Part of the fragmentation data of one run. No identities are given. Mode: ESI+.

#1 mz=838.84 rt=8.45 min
226.95 100
362.92 45
158.96 29
430.92 22
363.93 21
226.99 19
815.85 16
555.39 16
344.86 16
832.17 15
227.99 14
190.58 14
678.78 14
767.76 14
139.28 13
294.93 13
788.57 13
834.23 13
270.97 13
692.86 13
831.62 13
838.57 12

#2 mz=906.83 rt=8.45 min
226.95 100
158.96 25
430.91 21
498.91 20
362.93 14
105.18 13
684.88 13
135.01 12
647.44 12
838.62 12
275.04 12
305.17 11
405.00 11
228.96 11
641.42 11
363.92 10
903.31 10
207.07 10
301.21 10
470.39 10
619.38 10
631.89 10

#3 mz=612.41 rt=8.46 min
612.41 100
586.41 28
603.36 28
586.71 25
132.99 23
140.06 23
565.85 21
590.35 21
610.41 21
58.28 20
567.32 20
373.21 20
609.35 19
169.74 19
345.16 19
610.07 19
475.30 18
135.01 18
270.84 18
583.43 18
144.93 17
515.47 17

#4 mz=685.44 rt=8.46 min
685.43 100
683.46 67
529.41 46
669.21 41
683.11 41
617.59 40
685.50 38
261.06 35
577.33 34
320.87 33
459.29 33
289.18 31
454.82 31
268.01 30
495.82 30
626.92 30
683.56 30
343.13 29
563.42 29
589.43 29
619.41 29
226.94 29

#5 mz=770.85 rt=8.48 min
226.95 100
158.96 48
362.92 22
294.93 14
439.18 12
430.92 12
523.32 12
645.90 12
583.15 11
738.47 11
767.50 10
172.34 10
768.23 10
235.22 10
403.21 10
516.66 10
634.36 10
159.96 10
139.08 9
369.37 9
770.82 9
88.78 9

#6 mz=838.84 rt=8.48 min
226.95 100
362.93 71
430.90 32
294.94 26
227.95 23
498.90 17
158.97 17
590.12 17
116.41 16
126.44 16
294.98 16
324.13 15
531.53 15
136.36 15
320.86 15
489.43 15
100.07 15
230.99 14
74.22 14
115.08 14
589.35 14
746.50 14

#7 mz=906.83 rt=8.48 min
226.95 100
430.92 85
158.96 53
362.92 50
75.86 29
233.01 29
568.81 29
294.96 29
277.15 28
299.21 27
465.30 27
227.97 26
853.62 25
228.96 25
252.97 24
183.09 24
245.06 24
871.56 24
108.71 23
361.07 23
363.92 23
643.86 23

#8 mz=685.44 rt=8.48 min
685.43 100
682.73 28
685.53 27
437.19 25
685.61 22
235.13 21
64.50 21
683.66 21
369.80 21
221.09 20
100.61 20
267.00 20
505.39 20
626.17 20
685.57 20
305.15 19
586.53 19
150.68 19
515.41 19
597.55 18
683.83 18
301.22 18

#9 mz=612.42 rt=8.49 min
612.41 100
610.38 51
610.73 49
612.50 43
590.73 37
404.86 34
580.39 33
171.61 32
381.87 32
447.31 32
226.96 31
321.12 31
120.99 30
244.88 29
597.49 29
201.12 28
427.31 28
461.78 28
597.37 28
122.42 28
609.74 28
226.98 27

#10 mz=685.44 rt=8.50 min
685.44 100
312.88 41
301.21 40
685.54 39
682.80 34
660.45 30
375.34 30
158.96 29
205.08 29
239.11 29
288.16 29
231.93 28
608.36 28
345.84 27
371.85 27
670.48 27
287.13 26
469.52 26
299.06 25
366.92 25
682.13 25
583.42 24

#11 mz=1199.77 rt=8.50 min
1199.78 100
1200.10 40
79.93 35
226.95 34
696.41 30
472.84 29
839.78 29
923.68 28
376.90 27
791.47 26
158.96 26
264.93 26
728.45 26
219.21 25
304.22 25
874.96 25
1004.99 25
219.17 24
302.21 24
391.34 24
376.35 24
381.10 24

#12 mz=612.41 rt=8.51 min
612.41 100
255.23 61
612.50 58
609.43 57
610.40 50
590.07 43
610.76 42
576.06 41
576.40 38
610.72 37
266.88 37
580.73 37
561.87 36
158.96 34
576.91 34
112.85 32
553.48 32
576.86 31
402.81 30
147.87 30
295.16 30
609.76 30

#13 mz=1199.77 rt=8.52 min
1199.77 100
226.95 55
158.97 51
258.98 33
219.17 31
365.00 31
882.91 30
855.36 29
761.54 28
51.42 27
676.37 27
910.01 27
1088.63 27
124.36 25
235.12 25
363.21 25
135.00 25
242.11 25
985.98 25
1072.29 25
647.34 24
844.35 24

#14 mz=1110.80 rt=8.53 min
226.95 100
362.93 72
430.91 30
301.20 29
158.96 25
430.95 25
116.56 23
948.51 23
909.38 22
861.91 22
428.88 21
612.42 21
157.86 19
685.44 18
235.74 18
289.14 18
906.86 17
498.34 17
88.05 16
434.89 16
664.81 16
997.96 16

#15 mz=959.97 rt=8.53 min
158.96 100
226.95 78
613.54 32
468.84 31
370.88 29
543.55 29
169.05 27
369.59 27
727.75 27
520.06 27
545.44 26
498.97 25
507.13 25
729.40 25
821.46 25
459.19 25
481.20 25
484.30 25
615.33 25
690.79 25
678.42 24
783.97 24

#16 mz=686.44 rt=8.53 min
226.95 100
686.43 83
241.09 74
239.81 71
305.16 68
638.46 68
324.98 67
165.11 66
344.28 66
684.43 66
120.09 64
670.32 64
683.74 63
100.74 62
684.91 62
230.94 61
592.88 61
686.78 61
361.03 59
683.14 59
236.63 58
439.92 58

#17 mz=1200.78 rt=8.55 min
1200.78 100
226.95 36
219.17 28
641.35 26
171.18 25
970.35 24
376.95 24
419.01 24
889.26 24
513.22 23
158.96 22
677.79 22
430.93 21
208.13 20
300.86 20
515.19 20
573.18 20
810.79 20
847.03 20
316.20 19
425.13 19
399.18 18

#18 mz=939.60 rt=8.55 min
939.60 100
226.95 37
362.92 31
937.49 25
939.73 24
430.92 21
562.82 20
158.97 19
184.12 18
438.97 18
892.71 17
935.68 17
246.13 17
301.21 17
665.63 17
447.37 16
311.29 16
398.89 16
329.10 16
637.55 16
342.93 15
469.92 15

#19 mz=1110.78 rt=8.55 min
226.95 100
158.96 40
362.93 39
400.64 33
498.90 32
498.94 26
430.92 25
580.42 25
301.20 24
363.94 24
372.92 22
609.32 22
411.52 21
1102.72 21
349.18 21
376.16 21
437.18 21
673.74 21
501.40 20
504.85 20
647.47 20
784.77 20

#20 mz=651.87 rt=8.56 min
651.47 100
651.92 93
649.47 92
648.90 86
635.15 84
399.88 80
652.19 79
209.12 75
313.22 75
437.83 73
135.12 72
595.07 70
451.27 68
309.14 66
312.88 66
633.43 66
532.11 65
89.75 63
242.92 63
626.41 63
230.96 62
431.01 62

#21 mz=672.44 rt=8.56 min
672.44 100
670.47 56
670.65 55
626.72 45
669.61 40
672.59 40
333.21 37
412.91 37
648.78 37
438.23 35
384.97 34
672.54 34
670.21 33
672.15 33
366.24 31
473.39 31
283.28 31
138.03 30
200.95 30
588.85 30
670.91 30
137.00 29

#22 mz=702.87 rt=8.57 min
226.95 100
158.96 40
362.92 21
699.97 20
227.95 14
702.62 14
672.77 12
661.46 10
255.02 10
108.60 10
131.75 10
69.86 9
440.93 9
672.91 9
700.48 9
655.41 9
526.31 9
90.97 8
137.07 8
672.41 8
499.40 8
123.03 8

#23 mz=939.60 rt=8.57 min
939.60 100
226.95 20
661.40 15
321.85 15
311.03 14
715.06 13
830.02 13
771.35 12
200.95 11
301.20 11
597.32 11
371.15 11
823.89 11
609.13 11
430.91 10
489.59 10
219.17 10
666.76 10
657.31 10
936.27 10
354.16 10
132.73 10

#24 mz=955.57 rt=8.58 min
955.58 100
226.95 96
366.90 38
955.65 35
311.13 35
775.56 35
434.90 34
487.27 32
514.35 32
283.16 32
490.29 30
751.68 30
512.28 30
158.96 29
191.18 28
268.97 28
298.91 28
685.42 28
385.18 27
840.72 27
123.04 27
463.88 26

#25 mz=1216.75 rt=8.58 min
226.95 100
1216.73 100
440.18 70
575.12 67
1151.83 66
438.18 61
1184.26 57
335.21 53
557.55 53
425.04 52
942.61 52
420.82 51
608.77 51
908.74 51
272.00 49
448.28 49
488.81 48
846.89 48
607.31 47
1097.25 47
431.90 46
108.93 44

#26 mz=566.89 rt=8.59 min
226.95 100
158.96 82
565.37 29
522.68 20
59.91 20
530.44 20
533.87 19
161.02 18
58.84 18
185.10 18
132.99 17
162.02 17
208.27 17
463.32 17
206.13 17
325.52 17
386.42 17
563.35 17
564.35 17
361.23 16
371.24 16
90.97 16

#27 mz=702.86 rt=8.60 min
226.95 100
158.96 50
301.20 20
352.73 18
430.92 16
699.78 16
699.96 16
700.61 16
349.13 16
682.83 15
699.46 15
702.85 15
227.96 15
586.10 15
336.92 14
489.19 14
162.95 14
700.48 14
195.06 14
387.00 14
568.48 14
90.97 13

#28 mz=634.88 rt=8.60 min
158.96 100
226.95 97
369.20 27
504.32 26
631.92 25
556.69 25
379.74 24
198.10 22
135.10 21
279.16 21
288.17 20
632.40 20
230.93 19
251.03 19
421.25 19
598.40 19
602.35 19
298.91 19
366.91 19
430.90 19
546.38 19
611.40 19

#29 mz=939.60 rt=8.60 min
939.60 100
226.95 54
219.17 23
498.90 19
227.96 17
661.41 17
123.94 16
153.59 15
624.86 14
867.55 14
155.64 14
430.91 14
807.75 14
578.79 14
368.87 14
632.42 14
667.82 14
794.73 14
804.74 14
601.04 13
158.97 13
158.99 13

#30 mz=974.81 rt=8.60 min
226.95 100
430.92 28
362.93 17
498.92 15
78.42 14
222.91 14
185.11 14
566.91 13
141.83 13
217.04 13
120.10 12
611.81 12
429.35 12
435.00 12
134.27 11
158.97 11
369.09 11
246.08 11
873.71 11
592.81 11
128.59 10
371.15 10

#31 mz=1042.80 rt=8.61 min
226.95 100
362.92 50
158.96 31
434.89 24
430.94 22
430.91 22
566.91 21
498.90 18
385.29 17
213.98 16
709.86 16
649.41 16
159.96 16
90.99 15
323.15 15
373.16 15
128.96 15
295.94 15
136.52 14
660.83 14
484.87 14
132.41 13

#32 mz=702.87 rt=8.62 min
226.95 100
158.96 58
300.04 15
163.70 14
699.48 14
571.45 14
373.07 13
63.85 12
375.19 12
686.91 12
305.22 11
569.33 11
528.36 11
174.94 10
97.91 10
683.61 10
163.04 10
253.06 10
700.48 10
702.54 10
90.98 10
356.90 10

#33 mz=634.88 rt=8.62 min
226.95 100
158.96 57
433.59 15
105.45 15
140.96 14
228.96 14
281.14 14
604.42 14
633.17 13
591.88 13
621.63 12
227.96 12
316.92 12
215.12 11
486.34 11
437.18 11
459.19 11
362.93 11
94.00 11
255.15 10
555.48 10
573.37 10

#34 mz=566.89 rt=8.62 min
226.95 100
158.96 67
565.36 24
488.88 18
495.25 17
158.69 17
555.36 15
51.56 15
450.97 15
512.78 15
148.48 14
296.12 14
463.35 14
564.36 14
443.39 14
54.53 13
227.99 13
490.81 13
126.17 12
159.97 12
97.07 12
209.08 12

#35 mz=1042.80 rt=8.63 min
226.95 100
430.91 84
498.90 64
158.97 61
362.93 40
175.03 32
161.02 32
634.90 31
722.22 30
612.76 29
1038.79 29
727.98 28
366.88 28
107.97 27
566.88 27
77.99 27
1005.18 27
227.96 26
229.24 26
443.25 26
523.11 26
363.94 25

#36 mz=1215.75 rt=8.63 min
1215.73 100
226.95 47
909.31 29
465.21 25
362.93 23
451.23 22
686.42 22
783.46 21
400.92 20
404.81 20
1008.06 20
301.20 19
757.53 19
954.13 19
243.93 19
224.10 18
397.10 18
253.87 18
158.96 18
240.49 18
263.13 18
685.00 18

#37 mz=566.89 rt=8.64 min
158.96 100
226.95 66
226.98 22
186.08 17
151.22 16
135.35 16
230.92 15
45.17 15
297.24 15
566.69 14
264.17 14
499.37 13
266.06 13
291.96 13
565.12 13
564.35 13
257.07 12
279.12 12
564.40 12
566.65 12
101.17 12
563.38 12

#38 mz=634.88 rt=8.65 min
226.95 100
158.97 50
582.89 15
615.77 15
610.09 14
614.73 14
627.46 13
184.49 12
597.91 12
429.23 12
364.94 12
116.07 12
159.97 11
311.30 11
609.74 11
568.47 11
116.08 11
430.91 11
463.49 11
497.36 11
221.93 11
426.82 11

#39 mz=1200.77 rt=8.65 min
1200.78 100
226.95 22
903.17 13
1153.68 12
377.15 11
1108.44 11
996.32 11
205.05 10
748.76 10
133.07 10
220.18 9
520.85 9
728.83 9
252.87 9
362.92 9
634.96 9
158.96 9
310.14 8
563.21 8
591.18 8
376.89 8
924.73 8

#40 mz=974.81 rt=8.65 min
226.95 100
362.93 52
430.91 40
158.96 27
129.48 20
189.01 16
424.29 16
971.76 15
315.21 14
579.09 14
176.12 14
240.01 14
227.01 14
519.17 14
226.98 12
268.99 12
970.63 12
270.96 12
395.24 12
462.28 12
843.69 12
298.91 12

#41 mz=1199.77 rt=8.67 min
1199.77 100
219.17 14
226.96 14
1199.88 13
1199.99 10
383.24 9
871.11 9
369.25 8
668.51 8
725.29 8
315.19 8
220.18 7
1199.48 7
624.85 7
978.16 7
1059.63 7
139.12 7
788.53 6
800.79 6
449.89 6
576.13 6
1197.33 6

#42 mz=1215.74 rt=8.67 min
1215.74 100
336.92 17
226.95 16
885.18 15
202.98 14
1205.12 13
158.96 13
391.41 13
1212.87 13
498.91 12
268.97 12
312.98 12
625.82 12
945.85 12
85.28 12
879.47 12
1063.35 12
524.84 11
1072.95 11
257.00 11
1092.20 11
217.12 11

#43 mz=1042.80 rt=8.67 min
226.95 100
430.91 40
362.93 36
566.89 24
498.91 23
226.99 23
770.88 23
431.91 20
158.96 19
431.95 17
943.72 17
217.05 16
634.89 16
122.43 16
546.01 15
152.29 15
550.92 15
160.98 14
502.88 14
540.93 14
571.18 14
434.88 14

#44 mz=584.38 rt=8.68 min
584.38 100
241.93 40
581.40 39
226.96 35
61.37 33
151.04 33
120.98 32
584.72 32
245.95 31
281.14 31
430.25 31
562.69 31
209.16 30
539.49 30
455.27 30
179.07 29
546.32 28
584.61 28
530.50 27
370.87 26
430.84 26
158.96 26

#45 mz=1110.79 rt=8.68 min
226.95 100
430.91 77
362.93 68
566.90 49
762.81 39
683.80 36
475.32 34
612.82 32
645.40 31
317.14 30
60.27 30
158.96 28
765.59 28
135.00 27
123.66 27
260.12 27
793.60 27
842.59 26
498.91 26
723.32 26
770.84 26
771.51 26

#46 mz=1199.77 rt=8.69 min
1199.77 100
226.95 18
1199.98 14
730.14 12
523.75 11
760.88 11
422.88 11
513.79 11
738.19 11
921.62 11
1124.29 11
161.02 10
220.18 10
709.82 10
84.17 10
244.93 10
317.86 10
615.69 10
702.44 10
158.96 10
298.87 10
382.30 10

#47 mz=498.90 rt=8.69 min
158.96 100
226.95 20
221.11 17
121.11 16
300.89 16
158.99 15
74.70 14
57.46 14
443.27 13
496.32 13
63.55 13
82.94 13
366.05 13
429.33 12
80.34 12
227.88 12
247.17 11
138.88 10
184.91 10
290.19 10
367.27 10
252.88 9

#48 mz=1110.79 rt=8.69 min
226.95 100
362.93 75
430.91 46
234.71 34
167.06 31
829.28 27
447.32 26
498.89 26
818.77 26
293.17 25
425.45 25
102.35 25
270.99 25
358.07 24
535.23 24
283.01 23
501.41 23
305.22 23
498.92 22
252.90 21
403.23 21
906.83 21

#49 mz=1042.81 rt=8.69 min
226.95 100
362.93 80
430.91 77
158.96 36
566.91 23
397.27 23
100.72 22
119.75 22
133.87 21
498.90 19
571.39 19
379.25 19
566.95 19
680.35 18
949.25 18
1042.82 18
301.21 18
635.37 18
796.79 18
1027.51 18
105.00 17
371.14 17

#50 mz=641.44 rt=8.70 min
641.43 100
283.27 49
371.17 37
152.40 30
302.23 27
638.75 27
525.28 26
609.73 26
288.24 25
606.48 25
639.93 25
255.22 24
639.59 23
211.09 21
226.95 21
199.03 21
372.89 21
301.20 20
371.22 20
503.40 20
309.17 20
389.23 20

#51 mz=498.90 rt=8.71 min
226.96 100
158.96 88
143.06 34
252.92 31
497.37 31
389.32 30
128.96 27
159.21 27
459.33 27
90.98 27
487.32 26
215.06 25
439.24 25
497.26 24
103.65 23
153.37 23
360.20 22
184.89 21
153.06 21
403.88 21
163.01 20
497.29 20

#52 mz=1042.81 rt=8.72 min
226.95 100
430.91 69
498.90 39
566.91 27
362.93 26
878.64 23
932.73 22
835.99 21
57.61 20
158.96 20
243.93 20
381.22 20
96.61 19
226.98 19
363.05 19
556.91 19
595.50 19
566.86 18
829.10 18
163.04 18
434.98 18
740.06 17

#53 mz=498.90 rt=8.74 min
158.96 100
226.95 35
230.93 29
158.99 27
497.34 24
90.97 21
457.27 21
391.56 21
496.82 21
123.16 21
253.09 21
305.21 21
497.27 21
387.27 20
309.17 19
313.53 19
267.10 18
428.25 17
58.97 17
75.46 17
149.08 17
305.13 17

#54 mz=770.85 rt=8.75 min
226.95 100
158.96 33
430.91 20
126.11 19
752.24 16
227.97 15
90.97 14
769.34 14
68.11 14
116.94 14
541.40 14
176.64 14
362.98 14
62.46 13
200.05 13
296.12 13
471.35 13
770.60 13
725.65 13
362.93 13
97.12 12
226.98 12

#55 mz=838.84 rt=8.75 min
226.95 100
362.93 28
158.96 25
430.91 20
148.94 11
156.18 10
294.94 10
801.54 10
295.01 10
756.46 9
835.60 9
573.80 9
588.76 9
228.95 9
749.53 9
163.11 8
525.29 8
226.62 8
363.97 8
311.72 8
287.19 7
508.33 7

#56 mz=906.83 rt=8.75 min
226.95 100
430.91 62
362.93 31
158.96 23
413.15 23
906.63 22
226.99 20
499.34 19
140.33 18
294.94 18
297.81 17
499.20 17
668.65 17
75.31 16
460.51 16
149.02 16
904.94 16
148.28 16
228.95 16
382.31 16
358.55 15
175.03 15

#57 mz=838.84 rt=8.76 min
226.95 100
158.96 53
362.94 51
294.94 22
430.91 18
801.54 14
838.53 13
294.99 13
634.32 13
756.55 13
376.22 12
189.18 12
87.27 12
130.08 12
156.07 12
77.96 12
439.86 12
450.31 12
835.06 12
437.19 11
557.51 11
768.57 11

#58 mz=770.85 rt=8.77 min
226.95 100
158.97 29
371.16 18
430.90 17
294.93 17
737.50 17
362.93 16
654.42 14
725.51 13
767.71 12
364.97 12
749.81 11
768.51 11
770.73 11
557.49 11
768.69 11
218.92 10
235.09 10
679.80 10
702.62 10
438.20 10
167.98 10

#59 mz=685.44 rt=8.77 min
685.44 100
683.42 39
685.55 36
685.61 36
243.94 30
250.13 29
620.38 29
135.00 28
155.01 27
298.30 26
415.41 26
287.11 25
318.02 25
651.68 24
529.27 24
379.36 23
178.09 23
640.75 23
329.25 22
226.95 22
360.03 22
524.83 22

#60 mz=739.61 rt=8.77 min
381.30 100
737.49 62
226.94 37
130.10 29
383.30 26
388.60 25
545.52 25
713.46 25
319.19 24
713.80 23
107.29 22
180.16 22
294.93 22
736.49 22
137.06 21
239.10 21
467.26 21
737.98 21
118.97 20
176.04 20
243.95 20
268.98 20

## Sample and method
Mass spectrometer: maXis
Run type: blank
Project: ICBG Stuffs Upload
